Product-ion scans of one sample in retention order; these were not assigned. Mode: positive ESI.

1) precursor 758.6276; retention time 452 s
mz & Abund \\
149.096 & 8 \\
215.071 & 9 \\
259.120 & 10 \\
283.263 & 100 \\
284.263 & 22 \\
327.149 & 8 \\
331.171 & 8 \\
365.135 & 11 \\
415.297 & 8 \\
449.278 & 8 \\
503.816 & 10 \\
605.998 & 8 \\
741.525 & 12 \\
742.529 & 12 \\
743.535 & 15 \\
750.498 & 8 \\
756.031 & 10 \\
756.516 & 12 \\

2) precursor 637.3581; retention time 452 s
mz & Abund \\
92.056 & 25 \\
147.115 & 31 \\
151.021 & 24 \\
169.075 & 25 \\
175.018 & 23 \\
207.137 & 25 \\
227.047 & 35 \\
239.052 & 24 \\
262.253 & 24 \\
297.276 & 23 \\
303.077 & 24 \\
325.194 & 36 \\
337.022 & 100 \\
337.104 & 28 \\
337.990 & 24 \\
393.078 & 32 \\
426.280 & 25 \\
581.247 & 46 \\

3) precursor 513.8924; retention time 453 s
mz & Abund \\
97.102 & 8 \\
227.150 & 9 \\
265.258 & 9 \\
283.260 & 10 \\
309.279 & 100 \\
310.284 & 33 \\
381.785 & 7 \\
435.367 & 17 \\
502.857 & 34 \\
503.365 & 13 \\
503.861 & 24 \\
505.336 & 35 \\
505.836 & 31 \\
506.340 & 12 \\
506.845 & 8 \\
511.370 & 67 \\
511.867 & 35 \\
512.373 & 16 \\

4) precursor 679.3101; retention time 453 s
mz & Abund \\
337.105 & 53 \\
338.106 & 8 \\
339.108 & 5 \\
365.136 & 100 \\
366.142 & 30 \\

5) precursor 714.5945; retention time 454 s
mz & Abund \\
128.071 & 9 \\
133.107 & 7 \\
155.141 & 10 \\
191.106 & 7 \\
283.263 & 100 \\
284.266 & 43 \\
299.185 & 11 \\
341.772 & 8 \\
358.204 & 8 \\
377.190 & 13 \\
417.288 & 9 \\
460.796 & 11 \\
697.514 & 21 \\
698.519 & 15 \\
711.507 & 11 \\
712.010 & 22 \\
712.393 & 8 \\
712.502 & 9 \\

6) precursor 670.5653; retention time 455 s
mz & Abund \\
97.098 & 6 \\
109.065 & 7 \\
117.055 & 6 \\
133.086 & 12 \\
283.264 & 100 \\
284.265 & 27 \\
309.202 & 7 \\
325.193 & 15 \\
337.095 & 13 \\
343.157 & 11 \\
365.140 & 9 \\
366.141 & 11 \\
415.340 & 8 \\
547.418 & 7 \\
653.482 & 19 \\
654.486 & 19 \\
667.483 & 17 \\
668.527 & 7 \\

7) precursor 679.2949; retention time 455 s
mz & Abund \\
337.106 & 53 \\
338.107 & 8 \\
365.136 & 100 \\
366.139 & 20 \\
367.142 & 3 \\
676.469 & 3 \\

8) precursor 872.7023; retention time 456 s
mz & Abund \\
99.051 & 3 \\
105.031 & 3 \\
115.078 & 3 \\
133.084 & 6 \\
177.110 & 4 \\
221.144 & 4 \\
237.125 & 4 \\
273.256 & 3 \\
288.190 & 4 \\
309.279 & 100 \\
310.283 & 19 \\
311.288 & 8 \\
409.282 & 4 \\
595.327 & 4 \\
698.489 & 4 \\
855.605 & 8 \\
856.597 & 9 \\
869.475 & 4 \\

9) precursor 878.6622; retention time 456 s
mz & Abund \\
107.087 & 43 \\
189.110 & 60 \\
198.005 & 33 \\
221.117 & 33 \\
255.170 & 34 \\
309.279 & 90 \\
310.280 & 55 \\
311.284 & 67 \\
337.109 & 43 \\
339.325 & 33 \\
518.288 & 43 \\
527.028 & 33 \\
595.325 & 63 \\
596.343 & 48 \\
611.054 & 33 \\
874.636 & 100 \\
875.648 & 52 \\
876.628 & 52 \\

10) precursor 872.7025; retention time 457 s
mz & Abund \\
95.089 & 6 \\
123.120 & 5 \\
133.086 & 7 \\
163.078 & 6 \\
173.151 & 5 \\
193.120 & 5 \\
309.094 & 5 \\
309.279 & 100 \\
310.281 & 24 \\
311.286 & 5 \\
337.120 & 7 \\
344.158 & 5 \\
397.328 & 5 \\
520.263 & 6 \\
529.353 & 6 \\
855.603 & 18 \\
856.611 & 13 \\
869.536 & 5 \\

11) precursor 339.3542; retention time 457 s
mz & Abund \\
95.087 & 4 \\
105.035 & 9 \\
115.112 & 4 \\
121.101 & 4 \\
137.129 & 4 \\
150.133 & 4 \\
153.126 & 7 \\
157.123 & 4 \\
163.076 & 9 \\
167.144 & 6 \\
181.158 & 8 \\
191.182 & 6 \\
195.179 & 5 \\
261.255 & 4 \\
303.305 & 6 \\
321.312 & 5 \\
337.105 & 100 \\
337.715 & 4 \\

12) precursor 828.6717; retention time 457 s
mz & Abund \\
109.104 & 4 \\
123.082 & 4 \\
133.086 & 5 \\
164.084 & 4 \\
277.166 & 4 \\
309.279 & 100 \\
310.284 & 17 \\
311.294 & 4 \\
347.283 & 7 \\
365.132 & 4 \\
407.048 & 4 \\
441.361 & 4 \\
452.879 & 4 \\
623.323 & 4 \\
723.508 & 5 \\
811.575 & 11 \\
812.585 & 8 \\
825.451 & 5 \\

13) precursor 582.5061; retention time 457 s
mz & Abund \\
93.073 & 7 \\
139.042 & 7 \\
139.110 & 7 \\
230.132 & 7 \\
281.249 & 7 \\
283.211 & 7 \\
283.263 & 100 \\
284.268 & 19 \\
357.193 & 12 \\
412.210 & 8 \\
453.836 & 7 \\
469.160 & 7 \\
501.377 & 12 \\
537.108 & 8 \\
549.415 & 7 \\
565.432 & 30 \\
566.433 & 24 \\
567.439 & 7 \\

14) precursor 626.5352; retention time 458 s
mz & Abund \\
131.065 & 7 \\
133.100 & 12 \\
135.048 & 7 \\
221.138 & 7 \\
229.048 & 7 \\
282.083 & 7 \\
283.264 & 25 \\
284.271 & 12 \\
421.388 & 7 \\
438.354 & 7 \\
494.810 & 7 \\
545.402 & 100 \\
546.408 & 37 \\
547.406 & 11 \\
591.443 & 8 \\
609.452 & 10 \\
610.371 & 7 \\
614.930 & 8 \\

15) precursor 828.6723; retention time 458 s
mz & Abund \\
95.086 & 6 \\
119.086 & 6 \\
122.105 & 7 \\
133.088 & 7 \\
173.154 & 7 \\
175.133 & 6 \\
177.108 & 6 \\
231.198 & 15 \\
309.279 & 100 \\
309.381 & 4 \\
310.286 & 25 \\
331.193 & 5 \\
337.098 & 6 \\
365.142 & 7 \\
365.788 & 5 \\
811.573 & 27 \\
812.577 & 9 \\
813.580 & 5 \\

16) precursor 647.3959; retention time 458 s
mz & Abund \\
250.113 & 20 \\
265.098 & 20 \\
310.161 & 37 \\
312.178 & 16 \\
327.160 & 24 \\
337.106 & 100 \\
524.826 & 18 \\
527.392 & 45 \\
528.390 & 49 \\
543.389 & 23 \\
567.378 & 17 \\
568.473 & 16 \\
569.424 & 14 \\
584.419 & 15 \\
602.422 & 37 \\
607.428 & 24 \\
608.431 & 45 \\
625.437 & 24 \\

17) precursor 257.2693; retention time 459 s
mz & Abund \\
97.100 & 29 \\
103.075 & 65 \\
107.093 & 24 \\
111.080 & 53 \\
117.089 & 100 \\
125.093 & 48 \\
129.090 & 25 \\
139.113 & 66 \\
145.120 & 31 \\
149.134 & 36 \\
159.136 & 27 \\
161.134 & 25 \\
163.075 & 33 \\
173.154 & 47 \\
177.165 & 31 \\
179.154 & 23 \\
187.165 & 32 \\
201.186 & 45 \\

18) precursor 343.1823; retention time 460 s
mz & Abund \\
105.034 & 40 \\
106.038 & 7 \\
135.039 & 4 \\
138.064 & 4 \\
163.075 & 100 \\
164.079 & 18 \\
165.079 & 4 \\
301.193 & 4 \\
312.196 & 4 \\
331.213 & 4 \\
340.384 & 4 \\
341.196 & 4 \\

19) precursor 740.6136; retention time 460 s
mz & Abund \\
109.101 & 5 \\
133.087 & 9 \\
193.782 & 4 \\
221.138 & 4 \\
283.190 & 5 \\
309.279 & 100 \\
310.283 & 31 \\
311.286 & 4 \\
337.103 & 3 \\
353.213 & 4 \\
441.355 & 3 \\
442.357 & 4 \\
473.698 & 3 \\
638.395 & 3 \\
723.531 & 24 \\
724.533 & 14 \\
736.397 & 3 \\
737.400 & 5 \\

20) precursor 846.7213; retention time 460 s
mz & Abund \\
115.111 & 28 \\
117.090 & 18 \\
173.122 & 16 \\
173.152 & 100 \\
175.133 & 21 \\
210.037 & 12 \\
231.195 & 18 \\
232.196 & 17 \\
233.172 & 30 \\
235.191 & 13 \\
289.236 & 31 \\
291.221 & 16 \\
302.938 & 12 \\
333.150 & 12 \\
349.260 & 12 \\
766.569 & 13 \\
829.636 & 18 \\
831.640 & 14 \\

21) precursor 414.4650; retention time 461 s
mz & Abund \\
117.091 & 22 \\
121.971 & 11 \\
123.113 & 11 \\
139.077 & 13 \\
175.129 & 19 \\
184.883 & 13 \\
223.159 & 12 \\
231.162 & 15 \\
233.076 & 13 \\
233.171 & 13 \\
241.202 & 12 \\
282.077 & 14 \\
288.194 & 12 \\
302.803 & 12 \\
396.422 & 100 \\
397.423 & 33 \\
411.312 & 21 \\
412.315 & 32 \\

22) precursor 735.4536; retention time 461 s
mz & Abund \\
142.940 & 24 \\
175.161 & 24 \\
186.121 & 24 \\
213.994 & 24 \\
222.091 & 26 \\
309.281 & 49 \\
337.102 & 24 \\
365.136 & 24 \\
366.142 & 42 \\
378.661 & 25 \\
411.372 & 24 \\
442.264 & 25 \\
550.298 & 28 \\
615.443 & 100 \\
617.447 & 24 \\
631.450 & 29 \\
634.457 & 50 \\
635.456 & 27 \\

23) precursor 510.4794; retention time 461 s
mz & Abund \\
117.092 & 4 \\
133.086 & 13 \\
149.131 & 4 \\
177.110 & 13 \\
215.179 & 4 \\
221.137 & 9 \\
222.150 & 4 \\
283.177 & 28 \\
284.177 & 4 \\
299.291 & 17 \\
343.326 & 6 \\
405.356 & 4 \\
479.327 & 4 \\
490.852 & 4 \\
493.409 & 100 \\
494.415 & 31 \\
495.407 & 4 \\
496.421 & 4 \\

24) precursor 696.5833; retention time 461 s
mz & Abund \\
135.127 & 4 \\
139.042 & 5 \\
178.114 & 5 \\
179.180 & 5 \\
205.036 & 5 \\
258.835 & 5 \\
265.173 & 6 \\
309.279 & 100 \\
310.283 & 33 \\
311.287 & 7 \\
337.109 & 6 \\
381.103 & 6 \\
441.346 & 5 \\
485.389 & 6 \\
679.496 & 25 \\
680.502 & 7 \\
681.484 & 5 \\
682.519 & 6 \\

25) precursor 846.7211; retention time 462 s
mz & Abund \\
115.115 & 39 \\
116.115 & 34 \\
148.118 & 34 \\
164.092 & 34 \\
173.153 & 100 \\
231.199 & 98 \\
232.199 & 78 \\
233.170 & 55 \\
289.239 & 39 \\
307.248 & 36 \\
501.378 & 36 \\
507.326 & 36 \\
557.358 & 39 \\
653.224 & 36 \\
674.916 & 37 \\
765.513 & 48 \\
780.420 & 44 \\
829.632 & 44 \\

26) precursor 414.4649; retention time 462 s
mz & Abund \\
117.089 & 14 \\
127.109 & 13 \\
159.116 & 12 \\
177.111 & 13 \\
190.099 & 14 \\
217.196 & 13 \\
352.398 & 24 \\
358.287 & 14 \\
362.215 & 17 \\
390.231 & 12 \\
396.420 & 100 \\
396.484 & 15 \\
397.424 & 48 \\
398.427 & 18 \\
403.810 & 13 \\
411.314 & 17 \\
411.374 & 26 \\
412.313 & 31 \\

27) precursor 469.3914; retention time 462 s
mz & Abund \\
133.085 & 28 \\
143.082 & 15 \\
147.011 & 15 \\
157.087 & 33 \\
158.087 & 17 \\
159.118 & 21 \\
171.012 & 17 \\
175.140 & 16 \\
177.121 & 16 \\
239.148 & 27 \\
240.150 & 24 \\
289.180 & 19 \\
327.289 & 20 \\
449.381 & 100 \\
450.390 & 64 \\
450.775 & 16 \\
451.384 & 27 \\
453.343 & 43 \\

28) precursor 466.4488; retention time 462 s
mz & Abund \\
101.062 & 6 \\
133.086 & 18 \\
163.149 & 4 \\
177.111 & 9 \\
195.129 & 5 \\
211.247 & 7 \\
213.108 & 6 \\
233.195 & 7 \\
239.149 & 61 \\
255.270 & 8 \\
285.174 & 5 \\
299.295 & 10 \\
343.324 & 18 \\
405.358 & 8 \\
411.324 & 6 \\
449.383 & 100 \\
450.384 & 42 \\
451.385 & 19 \\

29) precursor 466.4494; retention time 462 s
mz & Abund \\
133.085 & 18 \\
141.163 & 6 \\
151.094 & 4 \\
177.114 & 8 \\
178.113 & 4 \\
239.149 & 38 \\
240.151 & 3 \\
241.155 & 4 \\
300.297 & 3 \\
343.319 & 3 \\
449.383 & 100 \\
450.387 & 38 \\
451.387 & 7 \\

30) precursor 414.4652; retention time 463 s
mz & Abund \\
105.072 & 19 \\
125.133 & 14 \\
141.110 & 14 \\
143.065 & 13 \\
159.121 & 16 \\
212.882 & 16 \\
229.201 & 13 \\
243.954 & 15 \\
247.242 & 12 \\
252.721 & 13 \\
270.995 & 13 \\
366.402 & 11 \\
371.782 & 16 \\
395.337 & 14 \\
396.421 & 100 \\
397.427 & 10 \\
411.366 & 15 \\
412.375 & 15 \\

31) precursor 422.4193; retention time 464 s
mz & Abund \\
133.085 & 13 \\
135.097 & 4 \\
141.164 & 7 \\
151.098 & 4 \\
177.111 & 7 \\
195.123 & 38 \\
196.123 & 4 \\
197.127 & 5 \\
299.297 & 9 \\
337.104 & 5 \\
361.338 & 3 \\
405.357 & 100 \\
406.360 & 25 \\
407.368 & 9 \\

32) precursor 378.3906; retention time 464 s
mz & Abund \\
107.069 & 8 \\
130.999 & 7 \\
133.085 & 11 \\
134.091 & 6 \\
143.004 & 6 \\
151.097 & 100 \\
152.101 & 17 \\
173.093 & 6 \\
189.160 & 7 \\
211.246 & 7 \\
212.241 & 7 \\
255.278 & 7 \\
285.288 & 7 \\
299.295 & 10 \\
300.307 & 7 \\
337.106 & 6 \\
361.333 & 61 \\
362.329 & 13 \\

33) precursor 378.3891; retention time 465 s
mz & Abund \\
97.104 & 10 \\
108.073 & 9 \\
133.086 & 23 \\
139.054 & 9 \\
142.999 & 14 \\
151.097 & 100 \\
189.001 & 14 \\
195.060 & 9 \\
205.087 & 9 \\
211.242 & 15 \\
227.059 & 10 \\
227.231 & 10 \\
255.269 & 9 \\
338.107 & 9 \\
339.180 & 15 \\
357.191 & 21 \\
361.332 & 46 \\
362.332 & 26 \\

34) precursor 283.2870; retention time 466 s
mz & Abund \\
107.086 & 28 \\
109.101 & 32 \\
111.117 & 47 \\
121.100 & 35 \\
123.120 & 35 \\
125.096 & 28 \\
135.115 & 48 \\
139.111 & 40 \\
149.130 & 44 \\
153.128 & 27 \\
163.148 & 36 \\
177.164 & 25 \\
181.159 & 29 \\
191.179 & 32 \\
195.175 & 24 \\
209.189 & 28 \\
247.241 & 100 \\
265.253 & 73 \\

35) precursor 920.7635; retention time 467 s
mz & Abund \\
247.929 & 19 \\
248.914 & 19 \\
250.917 & 22 \\
256.969 & 22 \\
319.938 & 32 \\
341.936 & 28 \\
433.945 & 31 \\
451.954 & 22 \\
453.950 & 40 \\
545.954 & 25 \\
565.962 & 63 \\
566.963 & 25 \\
657.969 & 20 \\
677.978 & 100 \\
678.988 & 28 \\
769.987 & 23 \\
789.991 & 93 \\
790.993 & 38 \\

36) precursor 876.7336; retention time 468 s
mz & Abund \\
105.068 & 22 \\
115.074 & 26 \\
117.091 & 24 \\
131.083 & 20 \\
133.082 & 23 \\
156.180 & 20 \\
175.097 & 19 \\
215.144 & 22 \\
221.138 & 45 \\
227.054 & 22 \\
337.161 & 20 \\
371.219 & 23 \\
437.315 & 21 \\
484.407 & 20 \\
508.401 & 21 \\
626.928 & 21 \\
859.635 & 100 \\
860.634 & 33 \\

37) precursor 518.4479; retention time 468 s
mz & Abund \\
109.103 & 4 \\
111.084 & 4 \\
125.097 & 8 \\
177.095 & 4 \\
227.129 & 59 \\
228.132 & 10 \\
243.124 & 8 \\
245.139 & 100 \\
246.141 & 12 \\
309.279 & 4 \\
313.273 & 60 \\
314.277 & 21 \\
331.296 & 8 \\
463.352 & 4 \\
480.804 & 5 \\
481.356 & 14 \\
483.367 & 31 \\
484.371 & 14 \\

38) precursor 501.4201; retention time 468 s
mz & Abund \\
97.101 & 13 \\
125.097 & 11 \\
171.097 & 12 \\
227.127 & 55 \\
228.133 & 14 \\
243.121 & 19 \\
244.125 & 10 \\
245.138 & 97 \\
257.243 & 10 \\
290.819 & 9 \\
313.274 & 100 \\
314.280 & 22 \\
331.283 & 11 \\
465.356 & 11 \\
468.397 & 10 \\
481.347 & 14 \\
483.369 & 58 \\
484.373 & 18 \\

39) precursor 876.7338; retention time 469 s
mz & Abund \\
109.103 & 25 \\
133.087 & 100 \\
265.167 & 36 \\
350.264 & 24 \\
457.937 & 28 \\
467.343 & 38 \\
467.410 & 24 \\
489.413 & 38 \\
518.279 & 24 \\
535.394 & 25 \\
603.398 & 25 \\
632.326 & 35 \\
653.513 & 26 \\
815.620 & 35 \\
859.644 & 90 \\
860.642 & 63 \\
868.995 & 25 \\
873.562 & 28 \\

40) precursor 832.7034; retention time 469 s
mz & Abund \\
117.088 & 52 \\
141.110 & 41 \\
165.123 & 38 \\
177.118 & 76 \\
251.137 & 38 \\
269.286 & 36 \\
269.717 & 40 \\
298.735 & 38 \\
365.147 & 66 \\
521.340 & 93 \\
527.403 & 41 \\
529.334 & 38 \\
577.337 & 45 \\
577.371 & 38 \\
689.435 & 40 \\
815.607 & 91 \\
816.629 & 100 \\
817.603 & 52 \\

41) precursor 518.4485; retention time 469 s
mz & Abund \\
123.081 & 17 \\
177.089 & 14 \\
179.988 & 13 \\
185.116 & 16 \\
227.127 & 100 \\
228.129 & 25 \\
243.119 & 36 \\
243.148 & 12 \\
245.138 & 53 \\
246.137 & 17 \\
313.275 & 91 \\
314.273 & 16 \\
481.355 & 57 \\
482.356 & 53 \\
483.368 & 98 \\
484.371 & 37 \\
507.339 & 11 \\
515.336 & 13 \\

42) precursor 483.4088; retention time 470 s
mz & Abund \\
105.076 & 24 \\
116.072 & 25 \\
124.084 & 18 \\
125.133 & 21 \\
141.114 & 35 \\
149.019 & 21 \\
189.111 & 27 \\
193.148 & 18 \\
199.130 & 22 \\
221.070 & 19 \\
227.127 & 100 \\
227.864 & 18 \\
239.241 & 26 \\
339.219 & 25 \\
370.220 & 20 \\
463.397 & 35 \\
464.260 & 25 \\
481.357 & 35 \\

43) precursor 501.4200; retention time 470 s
mz & Abund \\
95.089 & 7 \\
97.100 & 8 \\
107.089 & 7 \\
109.099 & 7 \\
171.106 & 19 \\
227.127 & 71 \\
229.144 & 10 \\
243.126 & 13 \\
244.125 & 14 \\
245.140 & 34 \\
313.272 & 31 \\
315.282 & 10 \\
327.311 & 9 \\
481.352 & 21 \\
483.367 & 100 \\
484.378 & 23 \\
485.364 & 19 \\
492.346 & 8 \\

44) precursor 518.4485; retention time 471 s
mz & Abund \\
91.053 & 4 \\
97.100 & 5 \\
105.033 & 5 \\
125.097 & 9 \\
153.092 & 4 \\
171.099 & 4 \\
209.156 & 4 \\
227.129 & 59 \\
228.131 & 8 \\
243.121 & 6 \\
245.138 & 38 \\
246.142 & 9 \\
313.273 & 38 \\
314.275 & 7 \\
483.368 & 100 \\
484.372 & 46 \\
485.370 & 7 \\
516.373 & 6 \\

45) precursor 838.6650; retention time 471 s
mz & Abund \\
105.031 & 21 \\
179.119 & 23 \\
245.071 & 20 \\
255.049 & 21 \\
336.858 & 22 \\
337.099 & 36 \\
365.131 & 38 \\
391.339 & 22 \\
429.747 & 21 \\
486.325 & 20 \\
523.355 & 100 \\
524.362 & 45 \\
525.359 & 26 \\
525.528 & 20 \\
817.610 & 22 \\
821.572 & 24 \\
834.644 & 58 \\
835.652 & 29 \\

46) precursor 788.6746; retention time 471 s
mz & Abund \\
133.086 & 35 \\
177.114 & 17 \\
178.117 & 14 \\
221.137 & 13 \\
265.166 & 20 \\
309.191 & 12 \\
313.309 & 19 \\
353.218 & 22 \\
357.332 & 18 \\
365.134 & 20 \\
401.355 & 11 \\
412.365 & 11 \\
445.322 & 11 \\
727.560 & 13 \\
766.513 & 11 \\
771.584 & 100 \\
772.591 & 54 \\
773.600 & 25 \\

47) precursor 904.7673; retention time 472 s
mz & Abund \\
115.109 & 39 \\
149.102 & 41 \\
173.153 & 95 \\
201.160 & 38 \\
231.194 & 100 \\
233.178 & 41 \\
287.108 & 34 \\
289.236 & 90 \\
290.243 & 36 \\
292.226 & 34 \\
305.136 & 36 \\
306.050 & 39 \\
309.273 & 41 \\
465.337 & 51 \\
495.358 & 36 \\
589.414 & 36 \\
887.670 & 66 \\
888.651 & 43 \\

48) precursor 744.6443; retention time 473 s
mz & Abund \\
133.086 & 18 \\
177.114 & 33 \\
221.140 & 19 \\
265.161 & 9 \\
309.190 & 19 \\
313.309 & 23 \\
327.198 & 15 \\
337.109 & 14 \\
338.107 & 11 \\
357.334 & 22 \\
397.239 & 8 \\
459.290 & 10 \\
503.305 & 10 \\
504.312 & 9 \\
683.528 & 9 \\
727.557 & 100 \\
728.559 & 42 \\
729.564 & 15 \\

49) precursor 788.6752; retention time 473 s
mz & Abund \\
83.033 & 25 \\
133.082 & 22 \\
177.115 & 25 \\
214.964 & 21 \\
223.151 & 21 \\
265.168 & 21 \\
282.224 & 21 \\
309.185 & 31 \\
357.324 & 21 \\
359.209 & 21 \\
365.133 & 38 \\
397.253 & 26 \\
450.252 & 22 \\
480.154 & 25 \\
513.272 & 21 \\
771.583 & 100 \\
772.580 & 40 \\
773.624 & 21 \\

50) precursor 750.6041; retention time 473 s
mz & Abund \\
125.096 & 30 \\
269.730 & 32 \\
298.740 & 33 \\
309.280 & 29 \\
337.104 & 64 \\
337.803 & 33 \\
363.362 & 32 \\
366.138 & 33 \\
415.261 & 29 \\
419.322 & 29 \\
421.358 & 30 \\
507.330 & 29 \\
673.996 & 30 \\
730.564 & 45 \\
743.047 & 47 \\
746.588 & 100 \\
747.587 & 100 \\
748.596 & 58 \\

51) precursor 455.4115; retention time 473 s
mz & Abund \\
117.088 & 38 \\
128.952 & 32 \\
138.085 & 30 \\
143.106 & 32 \\
156.086 & 32 \\
173.154 & 100 \\
175.132 & 29 \\
177.118 & 42 \\
233.173 & 45 \\
251.193 & 38 \\
269.844 & 39 \\
310.266 & 30 \\
313.267 & 33 \\
347.293 & 41 \\
367.277 & 33 \\
409.262 & 30 \\
416.148 & 35 \\
419.921 & 30 \\

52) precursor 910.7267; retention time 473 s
mz & Abund \\
105.072 & 22 \\
115.076 & 28 \\
157.101 & 27 \\
159.149 & 22 \\
163.146 & 21 \\
174.157 & 23 \\
321.121 & 27 \\
331.212 & 35 \\
337.131 & 25 \\
349.286 & 21 \\
364.132 & 24 \\
365.141 & 23 \\
477.344 & 21 \\
893.560 & 23 \\
906.696 & 100 \\
907.704 & 44 \\
908.686 & 31 \\
908.722 & 28 \\

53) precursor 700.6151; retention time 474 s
mz & Abund \\
115.076 & 6 \\
117.089 & 7 \\
133.086 & 13 \\
134.090 & 8 \\
161.118 & 12 \\
163.076 & 15 \\
177.113 & 14 \\
221.137 & 17 \\
269.282 & 6 \\
309.191 & 11 \\
313.308 & 16 \\
343.151 & 8 \\
353.215 & 6 \\
357.336 & 9 \\
459.280 & 8 \\
683.531 & 100 \\
684.533 & 33 \\
685.528 & 6 \\

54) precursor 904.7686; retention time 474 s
mz & Abund \\
99.043 & 14 \\
101.100 & 12 \\
115.076 & 12 \\
115.111 & 20 \\
117.092 & 19 \\
173.154 & 100 \\
211.075 & 12 \\
213.117 & 17 \\
231.194 & 28 \\
232.201 & 12 \\
248.180 & 13 \\
289.235 & 24 \\
347.276 & 26 \\
365.290 & 12 \\
467.135 & 13 \\
820.512 & 13 \\
887.667 & 39 \\
889.659 & 17 \\

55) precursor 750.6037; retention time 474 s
mz & Abund \\
97.065 & 52 \\
146.070 & 52 \\
163.080 & 46 \\
173.150 & 46 \\
175.131 & 50 \\
185.107 & 59 \\
229.274 & 46 \\
233.176 & 74 \\
243.177 & 54 \\
272.191 & 48 \\
327.753 & 48 \\
337.102 & 100 \\
384.291 & 61 \\
429.393 & 50 \\
643.887 & 61 \\
746.586 & 83 \\
747.462 & 65 \\
747.584 & 85 \\

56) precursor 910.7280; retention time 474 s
mz & Abund \\
117.087 & 23 \\
127.109 & 28 \\
129.067 & 26 \\
135.117 & 30 \\
173.154 & 36 \\
178.997 & 23 \\
209.110 & 23 \\
235.151 & 23 \\
241.143 & 25 \\
337.103 & 39 \\
361.001 & 23 \\
371.234 & 31 \\
427.261 & 26 \\
539.138 & 26 \\
691.566 & 24 \\
906.698 & 64 \\
907.706 & 100 \\
908.982 & 26 \\

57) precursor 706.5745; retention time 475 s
mz & Abund \\
365.135 & 100 \\
366.138 & 22 \\
367.141 & 5 \\
702.564 & 8 \\

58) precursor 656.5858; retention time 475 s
mz & Abund \\
133.086 & 13 \\
177.111 & 23 \\
221.138 & 10 \\
265.160 & 9 \\
283.170 & 5 \\
309.192 & 10 \\
313.310 & 17 \\
327.205 & 7 \\
338.110 & 8 \\
339.112 & 5 \\
357.333 & 15 \\
358.339 & 6 \\
381.234 & 6 \\
415.253 & 8 \\
416.255 & 9 \\
639.507 & 100 \\
640.508 & 27 \\
641.507 & 6 \\

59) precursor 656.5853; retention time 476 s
mz & Abund \\
117.090 & 3 \\
133.085 & 20 \\
161.117 & 4 \\
177.112 & 17 \\
221.138 & 9 \\
265.166 & 7 \\
309.193 & 4 \\
313.308 & 15 \\
357.336 & 10 \\
358.341 & 3 \\
415.254 & 16 \\
416.257 & 3 \\
551.450 & 3 \\
639.506 & 100 \\
640.508 & 37 \\
641.510 & 7 \\

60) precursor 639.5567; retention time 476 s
mz & Abund \\
117.093 & 41 \\
133.086 & 80 \\
141.167 & 26 \\
155.186 & 27 \\
175.100 & 28 \\
177.112 & 100 \\
208.022 & 29 \\
221.134 & 41 \\
265.166 & 46 \\
273.235 & 27 \\
313.315 & 61 \\
314.312 & 29 \\
357.335 & 52 \\
365.136 & 39 \\
377.895 & 28 \\
401.357 & 38 \\
415.253 & 64 \\
464.389 & 28 \\

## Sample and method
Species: Homo sapiens
Instrument: maXis
Preparation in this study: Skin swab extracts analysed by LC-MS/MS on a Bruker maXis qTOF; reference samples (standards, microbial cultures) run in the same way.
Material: skin swab
Project: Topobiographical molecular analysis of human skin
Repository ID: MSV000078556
